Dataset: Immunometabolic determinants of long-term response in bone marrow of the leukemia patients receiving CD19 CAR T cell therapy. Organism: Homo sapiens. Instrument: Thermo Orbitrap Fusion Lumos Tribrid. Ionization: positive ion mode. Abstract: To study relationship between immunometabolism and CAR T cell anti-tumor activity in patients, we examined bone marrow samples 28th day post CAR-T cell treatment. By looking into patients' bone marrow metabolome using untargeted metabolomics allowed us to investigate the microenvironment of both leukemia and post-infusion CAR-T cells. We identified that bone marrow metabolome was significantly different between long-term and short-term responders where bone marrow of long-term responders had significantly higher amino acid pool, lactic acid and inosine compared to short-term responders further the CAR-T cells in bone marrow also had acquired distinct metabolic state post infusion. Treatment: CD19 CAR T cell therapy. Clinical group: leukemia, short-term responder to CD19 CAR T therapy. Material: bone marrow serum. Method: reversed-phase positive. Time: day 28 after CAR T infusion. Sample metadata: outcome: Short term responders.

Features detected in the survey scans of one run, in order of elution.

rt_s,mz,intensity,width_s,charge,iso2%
340,140.9820,1.7e6,4,1,-
340,125.0510,1.6e6,3,-,-
340,143.0615,1.5e6,3,-,-
340,139.9872,6.0e5,4,-,-
341,319.0940,6.4e5,2,-,-
342,143.0395,1.1e6,6,-,-
342,126.1364,1.0e6,11,-,-
342,139.9872,6.0e5,6,-,-
342,149.9665,1.2e6,115,-,-
343,243.1830,3.8e6,2,2,-
343,485.3584,1.3e6,2,1,-
343,141.9586,9.2e5,4,-,-
343,247.1289,9.1e5,2,-,-
343,130.9664,7.2e5,7,-,-
344,140.9820,1.7e6,11,-,-
344,125.9862,1.4e6,7,-,-
344,157.0835,8.4e5,4,-,-
344,124.0756,8.0e5,2,-,-
344,120.0235,6.4e5,5,-,-
345,143.0725,6.5e5,2,-,-
345,130.0079,1.3e6,3,-,-
345,472.6830,9.4e5,3,2,-
346,130.0650,3.9e6,3,1,2
346,143.0728,3.8e6,2,1,-
346,944.3580,2.9e6,2,1,14
346,117.0572,2.4e6,2,-,-
346,142.0651,2.1e6,2,-,-
346,113.9637,2.1e6,7,1,15
346,409.1870,1.8e6,2,-,-
346,115.0541,1.6e6,2,-,-
346,160.0756,1.6e6,2,-,-
346,206.0943,1.3e6,2,-,-
346,227.0791,1.1e6,2,-,-
346,189.0690,8.0e5,3,-,-
346,157.0760,6.4e5,3,-,-
346,503.6470,6.4e5,2,2,-
346,221.0921,6.1e5,3,-,-
346,192.9899,5.6e5,66,-,-
346,221.1699,7.8e5,3,-,-
346,367.1498,7.6e5,3,-,-
347,346.2222,1.0e6,3,-,-
347,122.0963,1.0e6,4,-,-
348,126.0913,2.5e6,3,1,-
348,179.1180,1.2e6,3,1,6
348,207.1104,7.9e5,3,-,-
349,130.0079,1.2e6,5,-,-
351,281.1132,6.4e5,3,-,-
352,195.1128,9.3e5,2,-,-
352,181.0721,9.2e5,3,1,-
352,137.9870,2.3e6,6,-,-
352,113.9637,2.0e6,15,-,-
352,125.9862,1.5e6,14,-,-
352,384.7722,7.8e5,2,-,-
352,256.8505,6.3e5,2,-,-
353,138.9860,1.9e6,19,-,-
353,130.0079,1.3e6,8,-,-
353,128.9507,1.3e6,12,-,-
354,247.1290,5.9e5,3,-,-
354,188.0918,3.0e6,2,1,-
354,137.9870,2.1e6,2,-,-
355,239.1491,3.7e6,5,1,-
355,261.1310,1.6e6,5,1,-
355,284.2069,1.3e6,5,1,-
355,261.1445,7.6e5,2,-,-
356,126.1364,9.6e5,7,-,-
356,208.1162,8.5e5,3,1,-
356,125.0506,6.4e5,3,-,-
356,316.2120,6.3e5,2,-,-
357,467.1772,1.9e6,2,-,-
357,145.0352,8.2e5,27,-,-
358,125.0510,3.4e6,2,1,-
358,413.1418,7.7e5,3,-,-
358,292.0211,5.9e5,3,-,-
358,577.5145,5.8e5,3,-,-
359,279.0458,3.9e6,2,1,7
359,134.5522,1.0e6,2,-,-
359,244.1547,7.0e5,2,-,-
359,146.0601,6.5e5,3,-,-
359,255.0655,5.8e5,2,-,-
359,316.0356,5.8e5,2,-,-
359,158.1177,8.8e5,2,-,-
360,130.1590,1.6e6,4,-,-
360,140.9821,1.3e6,4,-,-
360,130.0079,1.2e6,4,-,-
360,143.0396,1.1e6,13,-,-
360,524.1989,6.6e5,2,1,-
361,710.0780,2.2e6,2,-,-
361,709.9346,1.9e6,2,-,-
361,827.9218,1.5e6,2,3,-
361,709.7915,1.4e6,2,-,-
361,710.2211,1.1e6,3,-,-
361,710.3647,9.1e5,2,-,-
361,181.0837,7.9e5,3,-,-
361,181.0609,6.6e5,2,-,-
361,827.7545,6.3e5,2,3,-
362,261.1445,3.1e6,3,1,-
362,126.1364,1.1e6,3,-,-
362,137.9870,2.1e6,29,1,25
363,114.0913,1.2e6,3,-,-
363,143.0396,1.1e6,3,1,-
363,645.3317,9.4e5,3,1,-
363,905.4832,9.2e5,2,1,-
363,323.1422,7.5e5,3,3,-
363,591.4214,3.7e6,3,1,-
363,113.9636,2.2e6,6,-,-
363,140.9820,1.3e6,6,-,-
363,128.9508,1.2e6,7,-,-
363,484.2094,8.8e5,3,2,-
363,120.0236,6.4e5,34,-,-
364,316.1756,6.1e5,2,-,-
366,726.2575,5.9e5,3,1,-
367,246.1700,2.1e6,3,1,-
367,283.1752,2.6e6,3,1,-
367,300.2015,2.0e6,3,1,-
367,305.1574,1.1e6,3,1,-
367,328.2331,7.9e5,3,-,-
368,123.0403,5.7e5,7,-,-
368,316.2120,4.7e6,2,1,-
368,130.9664,7.5e5,8,-,-
368,139.9873,5.7e5,6,-,-
369,247.1442,2.9e6,3,1,-
369,188.0707,1.4e6,3,-,-
369,140.9820,1.1e6,3,-,-
369,126.1364,8.8e5,2,-,-
370,295.1291,2.0e6,3,1,-
370,128.9507,1.2e6,11,-,-
371,246.1701,2.2e6,3,1,-
371,318.1913,2.0e6,2,1,-
371,145.0352,8.8e5,11,-,-
371,294.8614,7.6e5,2,3,-
371,441.7881,7.0e5,2,2,-
372,190.0500,2.1e6,2,1,-
372,300.1992,2.0e6,3,2,-
372,599.3904,9.7e5,2,1,-
372,164.9941,9.1e5,65,-,-
372,623.1242,1.3e6,3,1,-
374,113.9637,2.2e6,9,-,-
374,143.0396,1.4e6,55,-,-
374,126.1364,9.2e5,5,-,-
374,114.0913,9.0e5,10,-,-
374,272.1857,6.3e5,2,-,-
375,572.7121,4.1e6,3,1,-
375,572.5115,2.4e6,3,1,-
375,536.2714,1.0e6,2,-,-
375,573.3132,9.6e5,3,-,-
375,572.9123,3.3e6,3,-,-
375,704.1578,2.1e6,3,-,-
375,573.1129,2.0e6,3,-,-
375,715.6380,1.6e6,3,2,-
375,715.3872,1.1e6,3,2,-
376,703.9575,2.2e6,2,-,-
376,704.3585,1.5e6,2,-,-
376,879.9449,1.1e6,2,-,-
376,703.7569,1.1e6,2,1,-
376,879.6940,1.1e6,3,2,-
376,704.5589,8.3e5,2,-,-
376,879.4435,6.0e5,2,1,-
376,344.2279,2.8e6,3,1,-
376,327.2014,1.3e6,3,1,-
376,349.1833,5.9e5,3,-,-
377,128.9507,1.1e6,2,-,-
377,153.1274,7.6e5,3,1,-
377,330.1913,5.6e5,2,-,-
378,234.1338,1.4e6,3,-,-
379,508.1634,3.4e6,3,1,-
379,162.9981,5.4e6,41,1,-
379,420.5007,4.9e6,2,3,-
379,1206.5724,3.7e6,2,1,-
379,158.0029,3.2e6,129,-,-
379,113.9636,3.1e6,8,-,-
379,311.8861,3.0e6,2,-,-
379,415.8468,2.9e6,2,-,-
379,411.1841,2.4e6,2,-,-
379,622.7647,2.2e6,3,2,-
379,125.9862,2.1e6,23,-,-
379,630.2472,1.9e6,2,2,-
379,572.9126,1.8e6,2,-,-
379,417.5019,1.8e6,3,-,-
379,130.0079,1.6e6,22,-,-
379,128.9507,1.5e6,3,-,-
379,312.1370,1.4e6,3,-,-
379,145.0352,1.4e6,42,-,-
379,422.8401,1.2e6,2,3,-
379,410.8501,1.2e6,3,-,-
379,150.9471,1.2e6,2,-,-
379,410.1865,1.1e6,2,3,-
379,126.1364,1.1e6,6,-,-
379,416.1807,1.0e6,2,-,-
379,594.7861,1.0e6,3,-,-
379,625.7733,9.7e5,2,2,-
379,358.2071,9.3e5,2,-,-
379,264.1595,8.5e5,18,-,-
379,625.7477,8.3e5,2,-,-
379,269.0995,8.2e5,14,-,-
379,123.0403,8.2e5,21,-,-
379,154.9902,8.2e5,36,-,-
379,139.9876,8.1e5,5,-,-
379,188.9978,7.8e5,69,-,-
379,123.0804,7.7e5,18,-,-
379,144.9821,7.2e5,3,-,-
